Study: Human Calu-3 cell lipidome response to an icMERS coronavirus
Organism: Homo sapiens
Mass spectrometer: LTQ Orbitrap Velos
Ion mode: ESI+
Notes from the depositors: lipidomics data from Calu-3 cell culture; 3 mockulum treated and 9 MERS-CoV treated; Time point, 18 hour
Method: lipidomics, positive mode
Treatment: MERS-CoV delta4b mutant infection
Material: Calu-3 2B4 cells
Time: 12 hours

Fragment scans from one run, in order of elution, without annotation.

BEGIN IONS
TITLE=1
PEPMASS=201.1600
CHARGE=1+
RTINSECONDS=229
74.0122 999
138.0232 751
156.0518 440
171.0734 404
168.1406 329
183.0472 175
101.9978 167
173.1131 120
123.1082 116
184.1110 101
58.0084 82
153.1134 70
144.9713 61
138.9671 35
END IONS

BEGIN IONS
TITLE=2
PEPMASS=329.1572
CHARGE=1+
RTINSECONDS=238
255.0738 999
197.0392 525
182.9771 283
136.9584 253
181.0729 179
195.0208 155
253.0680 143
122.9441 123
269.2246 111
312.2145 92
311.1440 73
250.9801 61
239.1418 61
164.9772 59
138.0014 44
329.1553 41
211.0570 36
271.1490 35
END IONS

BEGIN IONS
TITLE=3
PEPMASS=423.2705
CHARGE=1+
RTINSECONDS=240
405.3754 999
365.3120 445
406.2587 298
347.2969 297
329.3563 231
363.3759 121
379.4202 115
342.2263 108
305.2617 90
336.1133 87
335.3311 81
169.0907 81
402.1373 75
202.0901 71
195.0836 69
360.2422 62
398.3460 62
374.0890 61
325.2719 61
331.1758 59
349.3693 59
104.0251 57
338.0595 56
378.3327 56
392.7654 55
388.1448 55
255.1781 52
277.0183 51
END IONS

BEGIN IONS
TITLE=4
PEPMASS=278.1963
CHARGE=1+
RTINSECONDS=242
215.0789 999
260.1846 461
181.1264 189
261.1777 184
192.0988 184
243.2353 127
174.1294 78
250.1284 61
165.0862 57
148.9430 54
138.0601 53
242.1683 52
248.2243 50
221.1807 47
217.1924 46
235.1920 45
204.0962 44
108.9998 42
223.1659 41
183.1265 40
200.0959 38
101.0559 38
220.2438 36
237.0539 36
179.1755 33
172.0664 32
201.0787 31
END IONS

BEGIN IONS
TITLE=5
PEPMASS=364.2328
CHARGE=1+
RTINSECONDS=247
174.1711 999
302.2907 632
347.2986 498
290.9951 409
232.2442 402
348.3367 269
157.0388 222
301.3034 219
158.1322 183
321.1544 153
123.0892 148
233.1500 139
231.1986 132
303.1052 123
155.1534 108
284.2448 106
109.0958 97
320.3234 85
161.1355 84
124.0256 83
283.2042 83
169.9219 80
202.0972 76
335.2845 76
307.2119 70
319.2222 64
269.2062 61
181.1012 58
END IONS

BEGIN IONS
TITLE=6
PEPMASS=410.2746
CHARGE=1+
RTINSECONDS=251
347.2033 999
392.3281 970
295.2717 570
329.1507 540
313.2796 452
141.0470 344
123.1479 322
99.0577 268
97.0980 208
393.2824 200
157.0688 189
111.0762 182
95.0986 180
177.0853 174
365.2772 173
137.0826 163
101.0964 153
279.1901 153
213.1385 143
171.0728 139
139.0952 129
113.0090 128
323.2596 113
181.0810 106
215.1332 102
351.2467 88
364.2285 84
331.2647 79
END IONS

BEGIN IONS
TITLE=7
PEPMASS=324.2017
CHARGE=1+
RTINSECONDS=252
267.1188 999
251.1262 734
181.0849 644
167.0474 578
126.1342 577
164.2082 546
289.1773 516
171.2226 510
146.9384 494
308.1917 469
269.7275 464
221.7620 463
226.7688 430
END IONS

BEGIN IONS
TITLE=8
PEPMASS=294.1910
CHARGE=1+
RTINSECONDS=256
276.2350 999
277.2148 887
231.0020 223
236.1377 205
123.1241 205
249.2089 191
259.2862 186
100.9726 182
220.2275 148
224.1722 113
221.1015 102
99.1030 97
131.1118 97
121.1306 91
234.1743 74
170.1303 72
237.1862 70
125.0486 65
140.1462 52
213.1721 49
167.1643 47
215.1833 46
239.1923 46
115.0203 45
238.2140 44
166.1254 39
210.2363 36
244.1067 36
END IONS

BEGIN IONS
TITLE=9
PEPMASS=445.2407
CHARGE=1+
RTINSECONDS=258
371.2044 999
195.1083 712
313.1673 659
253.1423 612
429.1838 565
180.9973 324
385.2959 209
311.1983 181
137.0159 155
255.1006 120
183.1483 117
239.1620 102
197.0867 99
123.0049 90
427.3255 59
295.2130 58
436.9574 58
237.1326 52
367.3295 51
355.2630 50
353.3015 49
267.2373 44
140.0422 44
387.3088 42
297.1180 38
341.1452 37
401.0908 35
241.2177 33
END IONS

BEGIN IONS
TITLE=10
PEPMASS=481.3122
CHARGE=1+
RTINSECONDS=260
405.2549 999
423.2944 875
387.2256 411
369.1213 373
463.2169 295
472.7809 288
181.2021 228
215.1149 212
156.9607 210
400.2110 184
464.2385 158
123.0574 140
329.0941 138
383.0096 113
295.1808 104
255.2136 102
434.3422 95
154.9944 89
381.2450 89
335.1802 86
403.9088 81
299.1306 81
473.8005 78
421.3613 74
393.4428 72
273.0117 72
418.4857 70
169.0125 65
END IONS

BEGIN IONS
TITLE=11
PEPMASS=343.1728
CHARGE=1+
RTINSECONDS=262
255.0959 999
195.0088 321
181.0339 232
269.2025 182
122.9882 154
211.1045 134
197.1046 111
183.0911 106
325.2693 98
137.0521 98
283.2833 81
225.1232 78
285.0379 73
237.0512 60
311.2174 42
326.2313 35
297.2312 33
179.0971 32
END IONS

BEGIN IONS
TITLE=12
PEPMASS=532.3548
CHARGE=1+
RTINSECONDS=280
375.1718 999
431.2343 829
487.2966 300
532.3522 47
319.1085 34
END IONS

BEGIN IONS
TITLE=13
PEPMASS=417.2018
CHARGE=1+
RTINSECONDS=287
399.3866 999
408.9668 419
332.3363 286
255.2199 267
372.3263 251
359.3211 251
358.3559 223
353.3370 212
123.1012 205
357.1805 184
221.1948 156
196.1370 154
273.0457 143
343.2723 140
400.3534 138
373.0750 135
277.8320 116
269.2402 101
341.3221 95
343.9885 94
227.1908 93
235.2772 87
247.2288 87
305.3022 81
392.4837 77
333.3000 77
336.1938 77
219.1416 76
END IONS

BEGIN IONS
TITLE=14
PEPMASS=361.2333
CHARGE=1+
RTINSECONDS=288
343.1736 999
253.1354 357
300.9846 333
344.1082 215
268.0746 201
317.2219 182
316.2310 161
97.1292 153
298.3239 138
289.1432 125
192.9649 119
251.1029 118
267.3024 116
276.0567 116
275.2247 115
216.0292 106
91.9727 104
258.0638 103
320.0641 97
265.0954 95
248.1810 95
235.1771 86
260.9900 85
333.7216 83
127.1081 80
318.1771 77
319.2715 76
189.0937 74
END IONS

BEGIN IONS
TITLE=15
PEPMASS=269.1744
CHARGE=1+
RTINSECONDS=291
269.1718 999
209.1535 373
165.1637 318
123.1168 209
128.9534 180
109.1011 145
251.1630 120
163.1482 117
195.0999 114
105.0332 113
233.1538 109
95.0853 102
153.0911 80
196.1339 60
151.1473 60
205.1582 57
123.0806 56
181.1575 56
140.1080 52
197.1148 50
187.1482 48
121.1015 47
139.0752 46
107.0862 44
251.2025 43
167.0705 42
191.1418 40
137.0967 39
END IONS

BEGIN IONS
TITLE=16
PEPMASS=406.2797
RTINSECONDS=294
304.1454 999
325.1224 154
343.1968 124
388.2376 97
309.2516 71
305.1738 59
361.0976 56
291.1795 38
322.1823 37
225.1295 34
END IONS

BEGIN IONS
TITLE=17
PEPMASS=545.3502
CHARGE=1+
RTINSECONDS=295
527.3926 999
487.4283 759
485.0737 657
237.1840 562
471.1624 473
413.3698 417
537.4252 330
507.3739 274
460.4577 255
385.0166 251
411.3893 228
528.3381 227
501.0788 203
346.1021 198
425.3079 195
253.2502 181
399.3096 173
377.1302 161
341.3416 153
526.1298 148
257.1959 143
135.9947 133
369.2051 133
311.2165 127
531.0870 126
350.3130 125
523.3564 125
415.0210 122
END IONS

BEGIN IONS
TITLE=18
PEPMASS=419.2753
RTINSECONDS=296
401.3623 999
275.1258 971
127.1148 457
338.3052 381
374.4071 378
316.3509 300
359.1465 276
361.2975 264
320.2243 257
373.4412 245
303.1045 237
343.3306 227
345.2809 225
314.2666 208
402.3325 204
335.0753 200
196.2207 181
292.3398 178
325.1505 174
149.0793 171
293.3010 155
151.0444 146
269.1602 144
317.2332 142
299.2125 142
167.0044 141
371.1073 137
116.9341 136
END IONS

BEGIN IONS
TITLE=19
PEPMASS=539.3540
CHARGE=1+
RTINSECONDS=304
463.2735 999
214.9916 918
445.3049 460
522.2335 415
521.2019 346
481.3662 336
181.0852 317
123.0019 309
427.2094 302
444.1263 123
479.1055 117
462.4836 115
429.4233 115
409.3164 107
506.2805 103
157.0973 98
410.9970 94
533.1653 73
283.0470 69
173.0637 66
369.2177 65
454.9868 63
281.0970 58
494.7921 54
273.1400 52
212.9421 47
534.1440 45
136.9728 45
END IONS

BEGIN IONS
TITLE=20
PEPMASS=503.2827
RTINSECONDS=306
253.1409 999
311.1831 969
195.0993 755
503.2787 675
429.2458 548
239.1254 416
181.0836 409
297.1673 338
443.2982 302
369.2243 273
371.2098 269
313.1978 192
197.1149 167
355.2100 141
255.1552 123
139.0733 112
179.1052 99
137.0567 90
128.9535 81
313.1624 73
169.0836 62
385.2556 60
293.1747 60
307.1877 52
134.1564 50
383.2415 49
140.0796 49
453.4492 48
END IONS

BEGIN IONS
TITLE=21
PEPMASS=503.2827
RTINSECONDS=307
429.2273 999
253.0814 691
443.3991 520
195.0660 519
311.2034 502
371.2343 473
369.2435 423
239.1081 192
383.3319 170
365.3099 131
181.1018 118
485.3445 116
197.0724 100
255.2095 97
313.1447 96
297.1707 83
495.2604 76
281.0681 74
325.2200 71
251.1661 61
444.2191 51
136.9301 50
307.3447 48
486.3381 48
293.2267 44
355.2196 43
236.9765 40
458.8577 40
END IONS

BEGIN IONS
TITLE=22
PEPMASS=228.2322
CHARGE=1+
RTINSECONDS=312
211.1294 999
193.2004 485
210.1285 425
155.1484 237
201.1203 110
168.0908 84
88.1123 70
141.1030 66
169.1295 62
220.1483 62
123.1316 52
192.0968 50
156.0657 43
180.1568 33
158.1027 30
END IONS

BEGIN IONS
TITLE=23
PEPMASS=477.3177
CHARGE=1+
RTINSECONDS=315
459.2526 999
419.4200 950
460.1585 934
251.1515 718
401.3222 639
367.1090 622
415.2668 387
309.3071 363
229.1278 348
383.3825 327
389.3831 320
349.3216 307
420.2860 262
417.3443 241
393.0054 237
469.4312 225
414.4219 211
315.1794 186
403.2328 176
357.3212 173
157.0378 173
277.0829 165
291.2696 164
390.2672 162
378.9933 162
438.2877 160
445.2206 156
275.2874 152
END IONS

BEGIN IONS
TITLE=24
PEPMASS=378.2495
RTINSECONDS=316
292.1812 999
360.2674 562
361.2403 193
123.1176 99
315.2454 82
325.2804 68
265.1738 67
97.0813 59
320.1951 59
155.1491 51
221.1164 44
322.1429 43
121.0859 43
335.1605 35
332.3568 32
230.9636 31
292.9308 30
END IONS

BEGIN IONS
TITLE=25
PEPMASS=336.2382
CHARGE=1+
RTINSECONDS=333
318.1958 999
319.2413 706
273.2135 521
143.0648 220
279.3028 169
220.1869 146
252.1387 129
262.2579 110
123.0886 109
259.1298 108
198.1689 98
170.9611 98
85.0657 81
179.0333 77
260.2881 76
276.2641 75
280.3322 75
282.0702 74
139.1120 70
222.1765 69
267.9247 69
121.0050 67
320.1037 66
135.0833 59
125.0924 58
101.1346 56
301.1993 55
292.0991 52
END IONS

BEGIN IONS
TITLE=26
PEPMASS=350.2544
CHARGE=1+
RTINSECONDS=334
292.2020 999
332.1946 172
250.1404 137
239.2368 121
187.8425 114
202.9176 108
END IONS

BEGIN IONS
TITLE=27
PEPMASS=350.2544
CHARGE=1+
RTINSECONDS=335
292.2321 999
332.3410 811
333.2860 552
287.2375 330
194.1469 177
193.1518 171
250.1435 165
266.2772 155
248.9653 129
173.1233 119
304.3465 118
268.9258 116
143.0433 111
111.0645 106
122.9525 102
192.1247 101
209.2098 89
248.1848 88
125.0626 83
293.3108 77
138.9463 77
166.0034 73
261.2748 69
220.1141 65
319.9805 64
140.0541 64
149.1767 60
180.0884 57
END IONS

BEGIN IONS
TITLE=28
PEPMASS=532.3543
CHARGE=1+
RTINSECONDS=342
375.1719 999
431.2340 260
319.1092 133
487.2979 38
END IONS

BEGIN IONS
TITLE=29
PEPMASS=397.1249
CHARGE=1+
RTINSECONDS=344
379.2245 999
339.1912 867
323.2005 334
380.2739 307
337.3243 306
309.1922 263
225.0671 224
251.1227 198
211.1532 192
265.2198 175
221.1190 172
279.3486 164
365.2169 144
295.1418 144
361.3887 141
281.0898 137
325.3534 131
369.2564 128
351.2936 124
311.2335 120
253.0891 118
382.4030 116
362.3041 111
341.3858 111
324.2879 108
195.1234 108
350.3129 102
339.8795 101
END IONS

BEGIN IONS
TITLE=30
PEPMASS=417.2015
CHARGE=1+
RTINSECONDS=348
372.2712 999
399.3648 873
357.3486 814
332.3005 674
329.2780 640
409.4465 548
400.3813 541
354.1516 393
371.0443 328
301.3246 320
361.2419 246
126.0370 223
381.9639 202
233.2103 184
333.2560 162
185.1491 160
408.7623 147
191.9826 146
359.2452 139
345.7505 139
94.9116 138
340.3029 130
283.1754 125
255.1451 123
402.3874 121
385.3227 118
257.1945 109
297.3512 109
END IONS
